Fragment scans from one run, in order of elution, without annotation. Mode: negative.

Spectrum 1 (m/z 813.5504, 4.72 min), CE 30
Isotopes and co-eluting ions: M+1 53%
405.2633 = 100;
406.2668 = 6;
407.2789 = 35

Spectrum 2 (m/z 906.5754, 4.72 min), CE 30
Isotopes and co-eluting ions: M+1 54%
498.2881 = 100;
499.2908 = 14;
500.2888 = 5

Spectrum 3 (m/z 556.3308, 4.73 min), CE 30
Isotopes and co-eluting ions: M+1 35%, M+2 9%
164.0714 = 1;
165.0745 = 1;
464.1976 = 1;
510.2073 = 2;
511.2014 = 1;
556.3298 = 100

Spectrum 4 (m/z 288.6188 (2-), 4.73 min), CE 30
96.9599 = 3;
288.6187 = 100;
480.2784 = 3;
481.2798 = 1

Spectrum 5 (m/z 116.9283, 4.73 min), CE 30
73.0294 = 1;
99.9257 = 2;
116.9283 = 100

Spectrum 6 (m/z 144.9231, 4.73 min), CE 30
100.9333 = 100

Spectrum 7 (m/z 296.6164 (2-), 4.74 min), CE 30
96.9600 = 4;
296.6161 = 100;
496.2727 = 3;
497.2789 = 1

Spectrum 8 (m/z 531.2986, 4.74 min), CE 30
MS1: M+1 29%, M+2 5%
96.9597 = 6;
297.1183 = 37;
305.2491 = 4;
405.2650 = 4;
465.3073 = 11;
487.3057 = 100;
488.3070 = 6;
498.1926 = 4

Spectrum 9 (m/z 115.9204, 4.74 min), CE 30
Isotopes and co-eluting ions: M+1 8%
99.9256 = 6;
115.9204 = 100

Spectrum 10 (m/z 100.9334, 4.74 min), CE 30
73.0294 = 1;
100.9333 = 100

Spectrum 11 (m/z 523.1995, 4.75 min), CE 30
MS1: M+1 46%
96.9600 = 24;
114.9343 = 6;
116.9283 = 100;
152.9957 = 20;
437.2649 = 7;
487.1768 = 4

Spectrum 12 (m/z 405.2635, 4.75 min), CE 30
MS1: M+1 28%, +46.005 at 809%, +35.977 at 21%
387.2523 = 1;
405.2625 = 100

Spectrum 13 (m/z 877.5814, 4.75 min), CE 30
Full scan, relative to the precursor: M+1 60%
471.3108 = 100;
472.3145 = 6

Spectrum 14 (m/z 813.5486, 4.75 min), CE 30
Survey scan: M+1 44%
405.2631 = 100;
406.2665 = 31;
407.2770 = 68

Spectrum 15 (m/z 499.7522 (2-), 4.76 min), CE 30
296.6161 = 100;
297.1179 = 24;
455.2794 = 5

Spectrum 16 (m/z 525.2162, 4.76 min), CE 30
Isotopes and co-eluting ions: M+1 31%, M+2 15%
78.9589 = 9;
96.9600 = 50;
116.9283 = 89;
152.9955 = 100;
153.9991 = 6;
437.2661 = 30;
438.2697 = 18

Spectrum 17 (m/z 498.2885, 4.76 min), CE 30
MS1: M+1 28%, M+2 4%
498.0954 = 1;
498.2876 = 100;
498.4409 = 1;
498.4798 = 1

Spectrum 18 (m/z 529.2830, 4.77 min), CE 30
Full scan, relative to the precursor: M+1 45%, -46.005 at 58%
58.8103 = 4;
96.9600 = 2;
296.6169 = 3;
297.1176 = 1;
439.6477 = 1;
529.2823 = 100

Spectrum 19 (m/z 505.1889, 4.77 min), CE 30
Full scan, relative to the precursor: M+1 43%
80.9650 = 43;
87.0087 = 19;
96.9595 = 4;
100.9335 = 57;
116.9283 = 77;
117.9288 = 10;
118.9265 = 5;
136.9641 = 5;
152.9960 = 9;
279.2329 = 17;
296.1105 = 4;
305.1211 = 7;
445.1963 = 10;
461.1861 = 11;
463.2150 = 11;
463.3389 = 8;
471.1817 = 81;
471.3097 = 5;
472.1785 = 4;
488.1862 = 8;
489.1888 = 100

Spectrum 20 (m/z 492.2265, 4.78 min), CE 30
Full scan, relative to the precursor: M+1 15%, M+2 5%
124.0070 = 1;
152.9957 = 1;
194.0130 = 1;
289.1202 = 5;
432.2059 = 1;
433.2607 = 1;
434.2654 = 1;
492.2227 = 100

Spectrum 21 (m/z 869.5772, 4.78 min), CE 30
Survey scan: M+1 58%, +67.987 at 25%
463.3048 = 100;
464.3083 = 6

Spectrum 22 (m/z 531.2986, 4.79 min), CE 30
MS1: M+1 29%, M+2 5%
80.9655 = 7;
90.1230 = 6;
96.9601 = 8;
100.9340 = 7;
116.9280 = 10;
152.9957 = 10;
171.0065 = 9;
233.0947 = 7;
297.1175 = 28;
305.2483 = 10;
387.8213 = 6;
405.2638 = 18;
407.2808 = 7;
465.3054 = 22;
487.3050 = 100;
497.1610 = 7

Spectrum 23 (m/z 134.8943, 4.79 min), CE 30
134.8680 = 2;
134.8943 = 100;
134.9216 = 1

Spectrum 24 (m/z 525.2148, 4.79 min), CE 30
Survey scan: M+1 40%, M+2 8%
78.9590 = 5;
96.9599 = 100;
116.9284 = 25;
152.9956 = 39;
437.2668 = 12;
438.2699 = 7

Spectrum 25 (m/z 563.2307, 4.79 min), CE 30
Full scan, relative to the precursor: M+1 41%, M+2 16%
100.9334 = 100;
501.2303 = 21;
519.2415 = 15;
563.2294 = 19

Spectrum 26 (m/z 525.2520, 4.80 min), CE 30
96.9599 = 100;
116.9283 = 24;
152.9956 = 26;
437.2667 = 5;
438.2696 = 7;
525.2470 = 29

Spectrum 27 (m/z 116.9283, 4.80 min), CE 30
73.0294 = 1;
99.9257 = 2;
116.9283 = 100

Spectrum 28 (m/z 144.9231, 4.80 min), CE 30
100.9334 = 100

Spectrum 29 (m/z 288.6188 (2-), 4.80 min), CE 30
96.9600 = 3;
288.6187 = 100;
480.2786 = 2;
481.2837 = 1

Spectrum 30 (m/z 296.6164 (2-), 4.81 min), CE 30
96.9599 = 3;
296.6160 = 100;
496.2725 = 3;
497.2769 = 1

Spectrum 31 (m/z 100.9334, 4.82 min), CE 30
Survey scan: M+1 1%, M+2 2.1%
73.0294 = 1;
100.9334 = 100

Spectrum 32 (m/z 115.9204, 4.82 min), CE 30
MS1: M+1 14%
73.0295 = 1;
99.9257 = 6;
115.9205 = 100

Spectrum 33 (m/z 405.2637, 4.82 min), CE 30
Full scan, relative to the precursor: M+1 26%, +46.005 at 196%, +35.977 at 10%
387.2527 = 1;
405.2627 = 100

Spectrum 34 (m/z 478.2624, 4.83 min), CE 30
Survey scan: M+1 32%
73.0294 = 1;
78.9591 = 2;
96.9603 = 1;
152.9957 = 4;
171.0061 = 4;
404.2563 = 2;
448.3054 = 2;
478.2562 = 100

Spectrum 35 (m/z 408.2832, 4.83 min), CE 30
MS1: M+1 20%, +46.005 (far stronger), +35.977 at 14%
152.9957 = 1;
408.2816 = 100

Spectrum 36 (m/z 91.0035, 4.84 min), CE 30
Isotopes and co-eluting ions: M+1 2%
44.9981 = 100

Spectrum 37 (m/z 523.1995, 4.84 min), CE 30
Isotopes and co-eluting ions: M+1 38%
78.9594 = 5;
96.9599 = 44;
114.9340 = 5;
116.9283 = 100;
152.9958 = 30;
419.3140 = 4;
437.2690 = 10;
443.3006 = 4;
449.3228 = 6;
487.3053 = 15

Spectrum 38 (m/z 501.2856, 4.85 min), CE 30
297.1180 = 65;
305.1225 = 12;
439.2802 = 100;
453.2630 = 17

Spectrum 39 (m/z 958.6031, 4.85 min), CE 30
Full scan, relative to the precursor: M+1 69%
552.3310 = 100;
553.3347 = 8

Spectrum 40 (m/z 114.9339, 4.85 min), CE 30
97.9311 = 2;
99.9255 = 3;
114.9338 = 100

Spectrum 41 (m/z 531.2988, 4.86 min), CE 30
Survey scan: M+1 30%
59.0301 = 1;
59.0342 = 4;
531.2975 = 100

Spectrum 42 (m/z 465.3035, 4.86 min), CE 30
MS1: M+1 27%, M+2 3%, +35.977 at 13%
96.9600 = 7;
465.3031 = 100

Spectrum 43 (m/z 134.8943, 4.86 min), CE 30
134.8678 = 2;
134.8943 = 100;
134.9158 = 1;
134.9213 = 1

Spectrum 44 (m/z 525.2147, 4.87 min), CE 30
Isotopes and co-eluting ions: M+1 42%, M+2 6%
78.9589 = 13;
96.9599 = 100;
116.9282 = 55;
117.9284 = 10;
118.9258 = 6;
152.9955 = 85;
153.9989 = 4;
437.2662 = 25;
438.2702 = 16

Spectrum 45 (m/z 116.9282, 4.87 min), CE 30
73.0294 = 1;
99.9256 = 2;
116.9283 = 100

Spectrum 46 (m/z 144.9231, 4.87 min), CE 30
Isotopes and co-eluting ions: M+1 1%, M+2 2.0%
100.9333 = 100

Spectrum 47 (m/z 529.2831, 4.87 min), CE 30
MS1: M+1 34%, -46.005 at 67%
58.8103 = 4;
96.9599 = 3;
439.6491 = 1;
529.2815 = 100

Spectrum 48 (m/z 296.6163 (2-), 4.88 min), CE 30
96.9599 = 3;
296.6160 = 100;
496.2729 = 3;
497.2751 = 1

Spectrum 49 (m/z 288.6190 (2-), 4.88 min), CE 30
96.9600 = 4;
288.6186 = 100;
480.2773 = 3;
481.2813 = 1

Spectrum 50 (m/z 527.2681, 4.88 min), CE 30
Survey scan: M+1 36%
96.9599 = 6;
98.9555 = 1;
116.9281 = 3;
117.9283 = 2;
118.9260 = 2;
152.9956 = 1;
490.1981 = 1;
491.2042 = 1;
527.2662 = 100

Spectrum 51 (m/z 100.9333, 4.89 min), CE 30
99.9257 = 1;
100.9333 = 100;
101.0245 = 1

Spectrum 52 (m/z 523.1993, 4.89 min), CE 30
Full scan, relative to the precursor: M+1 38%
96.9599 = 16;
116.9282 = 100;
152.9955 = 22;
437.2674 = 5;
438.2690 = 4

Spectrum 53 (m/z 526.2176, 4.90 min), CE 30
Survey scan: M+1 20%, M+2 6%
96.9599 = 13;
116.9283 = 100;
117.9284 = 35;
152.9955 = 7;
490.2014 = 9

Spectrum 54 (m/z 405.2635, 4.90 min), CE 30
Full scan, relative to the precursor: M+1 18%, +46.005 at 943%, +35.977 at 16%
405.2633 = 100;
405.4031 = 1

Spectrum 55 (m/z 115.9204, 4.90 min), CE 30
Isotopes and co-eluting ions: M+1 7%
99.9256 = 4;
115.9204 = 100

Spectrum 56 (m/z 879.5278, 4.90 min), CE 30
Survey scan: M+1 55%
471.2405 = 100;
471.3124 = 29;
472.2444 = 5

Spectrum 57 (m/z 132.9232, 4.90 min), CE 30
100.9334 = 24;
115.9204 = 100;
116.9205 = 4;
132.9232 = 42

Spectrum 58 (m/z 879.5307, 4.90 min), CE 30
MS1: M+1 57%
471.2409 = 100;
471.3128 = 23

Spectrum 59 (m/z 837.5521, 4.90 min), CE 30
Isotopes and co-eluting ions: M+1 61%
93.0551 = 1;
93.0632 = 4;
407.2793 = 10;
429.2608 = 3;
837.5473 = 100

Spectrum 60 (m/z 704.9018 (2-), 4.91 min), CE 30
295.6093 = 4;
296.6161 = 100;
297.1179 = 25

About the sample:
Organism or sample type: Mus musculus
Acquired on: Thermo Orbitrap Exploris 120
Study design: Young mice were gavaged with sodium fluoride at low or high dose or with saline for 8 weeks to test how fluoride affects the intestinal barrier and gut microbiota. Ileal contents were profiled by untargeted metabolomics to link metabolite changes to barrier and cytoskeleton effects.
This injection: dose: 0 mg/kg; strain: C57BL/6J; material: ileal contents; extract: 80% methanol-water; time: 8 weeks; treatment: saline control (gavage)
Data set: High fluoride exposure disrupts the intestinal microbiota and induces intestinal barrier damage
